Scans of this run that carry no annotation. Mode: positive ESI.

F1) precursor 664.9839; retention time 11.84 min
- DOMINANT (above 50% of base peak): 409.2676	467.3108	438.2910	117.0965	496.3333	447.2975	554.3674	525.3508	645.4287	583.3937

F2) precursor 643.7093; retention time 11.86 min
- DOMINANT (above 50% of base peak): 640.9227	641.4244	460.2992	640.4145	547.3640	641.6874	526.3420	438.2896	133.0911	576.3863

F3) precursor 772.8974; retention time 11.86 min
- DOMINANT (above 50% of base peak): 725.8331	726.1699	725.5008	424.2738
- MAJOR (15-50%): 453.2940	511.3361	447.2975	482.3106	438.2914	726.5065

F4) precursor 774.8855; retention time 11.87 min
- DOMINANT (above 50% of base peak): 725.8322	726.1691
- MAJOR (15-50%): 725.4983	453.2972	117.0954	511.3363	737.5027	496.3340	482.3155	467.3096

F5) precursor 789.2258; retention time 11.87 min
- DOMINANT (above 50% of base peak): 446.2867	533.3503	725.4951	186.1285	117.0961	409.2691	504.3309	438.2911	725.8289	496.3368

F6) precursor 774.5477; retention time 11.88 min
- DOMINANT (above 50% of base peak): 725.8348	725.4971	726.1711
- MAJOR (15-50%): 453.2953	117.0951	482.3180	438.2904	424.2741	467.3097	380.2447

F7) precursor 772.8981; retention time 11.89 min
- DOMINANT (above 50% of base peak): 725.4965	725.8340	726.1673	117.0956	511.3370	540.3596	438.2894	467.3116	175.1374
- MAJOR (15-50%): 447.2953

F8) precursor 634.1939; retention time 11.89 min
- DOMINANT (above 50% of base peak): 226.9556	158.9674	631.4022	632.4059	117.0968
- MAJOR (15-50%): 505.3339	438.2917	417.2657	555.3600	591.3826

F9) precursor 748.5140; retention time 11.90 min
- DOMINANT (above 50% of base peak): 725.8331	725.4994	726.1668
- MAJOR (15-50%): 745.1782	726.5029	744.8456	745.5124
- MINOR (4-15%): 745.8470	726.8348	746.1869

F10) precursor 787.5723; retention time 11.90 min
- DOMINANT (above 50% of base peak): 117.0956	475.3076	533.3529	175.1376	737.5028	438.2889	504.3320	446.2872	380.2479	405.2490

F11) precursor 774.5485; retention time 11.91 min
- DOMINANT (above 50% of base peak): 725.8371	725.4998	726.1696	511.3376	540.3565	453.2932	424.2752	409.2688	482.3149	496.3293

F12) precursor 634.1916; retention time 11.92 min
- DOMINANT (above 50% of base peak): 226.9548	631.4010	158.9679	489.3216	497.3259	496.3248	554.3719	117.0967	395.2592	525.3570

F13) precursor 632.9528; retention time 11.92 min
- DOMINANT (above 50% of base peak): 631.4054	226.9526	438.7845	409.2653	519.3351	511.3295	591.3881	630.6699	504.3337	496.3305

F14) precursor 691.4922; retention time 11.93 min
- DOMINANT (above 50% of base peak): 689.4487	688.9614	689.2061	395.2543	117.0950	453.2917	115.0809
- MAJOR (15-50%): 226.9543	533.3451	526.3384

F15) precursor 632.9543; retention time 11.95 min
- DOMINANT (above 50% of base peak): 226.9547	490.3111	518.3429	631.4102	496.3305	461.2981	117.0954	175.1373	497.8303	409.2734

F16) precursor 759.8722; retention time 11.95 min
- DOMINANT (above 50% of base peak): 460.3036	438.2904	175.1380	431.2816	489.3217	117.0963	409.2730	496.3358	467.3129	380.2489

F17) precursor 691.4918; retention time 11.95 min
- DOMINANT (above 50% of base peak): 117.0955	689.4506	688.9614	157.1264	115.0791	475.3062	504.3329	670.9493	613.4102	689.2147

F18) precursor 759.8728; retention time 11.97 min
- DOMINANT (above 50% of base peak): 489.3264	438.2888	547.3648	117.0953	431.2848	460.3040	679.4600	389.2520	737.5040	175.1360

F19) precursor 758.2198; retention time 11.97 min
- DOMINANT (above 50% of base peak): 460.3029	496.3317	431.2824	518.3469	467.3107	447.2926	175.1370	117.0965	489.3224	737.5021

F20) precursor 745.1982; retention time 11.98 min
- DOMINANT (above 50% of base peak): 725.8315	725.4973	726.1683
- MAJOR (15-50%): 438.2895	409.2701	447.2941	496.3339	467.3109	117.0966	525.3530

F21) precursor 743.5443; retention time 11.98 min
- DOMINANT (above 50% of base peak): 740.5074	725.4988	740.1716	740.8422	725.8339
- MAJOR (15-50%): 726.1735	467.3104	741.1777	496.3337	447.2959

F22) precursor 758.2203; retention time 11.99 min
- DOMINANT (above 50% of base peak): 117.0961	431.2849	496.3312	438.2912	489.3268	389.2564	433.2796	402.2614	737.5038	505.3376

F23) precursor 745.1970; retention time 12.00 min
- DOMINANT (above 50% of base peak): 725.8335	725.5012	726.1695	438.2910	737.5025	447.2954	467.3116	409.2707	496.3343
- MAJOR (15-50%): 525.3560

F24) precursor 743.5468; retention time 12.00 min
- DOMINANT (above 50% of base peak): 740.5095	725.4984	725.8339	740.1735	740.8475
- MAJOR (15-50%): 496.3335	467.3115	447.2958	438.2905	737.5021

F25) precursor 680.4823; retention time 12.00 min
- DOMINANT (above 50% of base peak): 677.9588	678.4478	678.2045	677.4583	677.2163	677.4116	519.3344	117.0964	562.3746
- MAJOR (15-50%): 555.3671

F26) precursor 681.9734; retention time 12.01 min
- DOMINANT (above 50% of base peak): 117.0957	679.4681	533.3503	512.3307	482.3095	570.3693	497.3228	446.2843	439.2862	562.3643

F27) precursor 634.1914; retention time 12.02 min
- DOMINANT (above 50% of base peak): 409.2691	496.3344	467.3141	438.2909	461.2966	226.9544	432.2727	460.3007	380.2517	431.2825

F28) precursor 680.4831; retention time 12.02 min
- DOMINANT (above 50% of base peak): 678.4503	677.9577	446.2894	677.4646	468.3023	117.0964	584.3867	677.2123
- MAJOR (15-50%): 175.1373	555.3686

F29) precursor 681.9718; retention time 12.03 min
- DOMINANT (above 50% of base peak): 468.3045	439.2835	475.3178	453.2996	526.3444	117.0962	555.3687	569.3818	679.4604	403.2554

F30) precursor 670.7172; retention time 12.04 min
- DOMINANT (above 50% of base peak): 667.1998	667.4406	667.7006	533.3480	656.1913	117.0962	388.2478
- MAJOR (15-50%): 446.2935	410.2597	656.4464

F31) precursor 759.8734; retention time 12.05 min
- DOMINANT (above 50% of base peak): 460.3055	518.3431	409.2705	447.2963	117.0964	431.2818	467.3119	496.3312	438.2927	489.3250

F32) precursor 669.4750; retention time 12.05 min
- DOMINANT (above 50% of base peak): 666.2070	666.4593	665.9578	666.7076
- MAJOR (15-50%): 666.9575	667.2019	667.4457	226.9554	667.7026	175.1389

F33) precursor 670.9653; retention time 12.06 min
- DOMINANT (above 50% of base peak): 669.4360	504.3291	417.2675	446.2881	475.3114	667.4467	439.2783	482.3210	533.3486
- MAJOR (15-50%): 511.3364

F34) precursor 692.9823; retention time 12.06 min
- DOMINANT (above 50% of base peak): 467.3110	691.4674	525.3541	431.2874	679.4586	438.2896	489.8225	621.4117	175.1370	117.0953

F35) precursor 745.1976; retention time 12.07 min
- DOMINANT (above 50% of base peak): 467.3110	438.2891	496.3317	737.5031	409.2696	447.2944	679.4595	505.3351	563.3768	117.0952

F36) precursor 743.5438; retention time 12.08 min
- DOMINANT (above 50% of base peak): 467.3125	447.2936	438.2906	679.4589	496.3324	737.5031	409.2689	389.2538	505.3349	525.3517

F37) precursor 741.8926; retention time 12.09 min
- DOMINANT (above 50% of base peak): 438.2893	467.3098	737.5015	496.3322	447.2920	409.2697	525.3523	389.2522	563.3754	505.3340

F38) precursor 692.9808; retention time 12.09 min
- DOMINANT (above 50% of base peak): 467.3084	117.0951	175.1356	438.2889	402.2621	409.2650	691.4749	467.8085	547.3568	497.3230

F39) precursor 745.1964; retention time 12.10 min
- DOMINANT (above 50% of base peak): 438.2910	467.3115	496.3320	737.5038	525.3518	447.2937	679.4607	409.2696	505.3357	380.2483

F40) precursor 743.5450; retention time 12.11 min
- DOMINANT (above 50% of base peak): 467.3104	737.5029	679.4611	409.2699	496.3315	447.2945	621.4199	438.2894	525.3530	563.3783

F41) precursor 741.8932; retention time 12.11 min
- DOMINANT (above 50% of base peak): 467.3120	438.2902	496.3334	737.5032	447.2935	409.2697	679.4627	525.3536	505.3369	380.2489

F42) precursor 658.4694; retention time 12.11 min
- DOMINANT (above 50% of base peak): 656.1917	656.4416	655.9384
- MAJOR (15-50%): 656.6879	504.3309	175.1368	511.3383	447.2964	417.2695	505.3354

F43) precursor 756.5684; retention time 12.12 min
- DOMINANT (above 50% of base peak): 467.3105	460.3018	431.2819	117.0964	402.2626	496.3331	409.2693	438.2901	518.3451	737.5021

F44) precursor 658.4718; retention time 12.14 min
- DOMINANT (above 50% of base peak): 656.1899	656.4396	655.9406
- MAJOR (15-50%): 446.2892	117.0962	424.2759	226.9538	525.3536	482.3158	656.6976

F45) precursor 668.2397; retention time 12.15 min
- DOMINANT (above 50% of base peak): 666.2103	666.4579	665.9570	666.7111
- MAJOR (15-50%): 117.0964	226.9570	467.3097	409.2688	505.3311	424.2742

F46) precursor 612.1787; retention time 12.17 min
- DOMINANT (above 50% of base peak): 200.9565	467.3133	496.3301	554.3750	158.9703	438.2880	504.8301	525.3547	446.7864	583.3928

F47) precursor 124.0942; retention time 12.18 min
- DOMINANT (above 50% of base peak): 124.0920
- MAJOR (15-50%): 83.0662	122.1014
- MINOR (4-15%): 121.0934	106.0696	105.0482	79.0596	107.0786	107.0659	66.0410

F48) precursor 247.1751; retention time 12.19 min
- DOMINANT (above 50% of base peak): 124.0915
- MAJOR (15-50%): 148.0914
- MINOR (4-15%): 165.1192	107.0647	125.0952

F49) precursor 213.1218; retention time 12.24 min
- DOMINANT (above 50% of base peak): 173.0991
- MAJOR (15-50%): 146.0883	172.0921
- MINOR (4-15%): 198.0930

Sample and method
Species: Mus musculus
Mass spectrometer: impact
Latitude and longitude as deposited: 32.84 N, 117.26 W
Treatment: Trypanosoma cruzi infection (CL+Luc)
Material: feces
Extract: 50% methanol
Time: day 17 post-infection
Method: LC-MS C18 positive ESI, maXis Impact
Health: Chagas disease (infected)
Infection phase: post
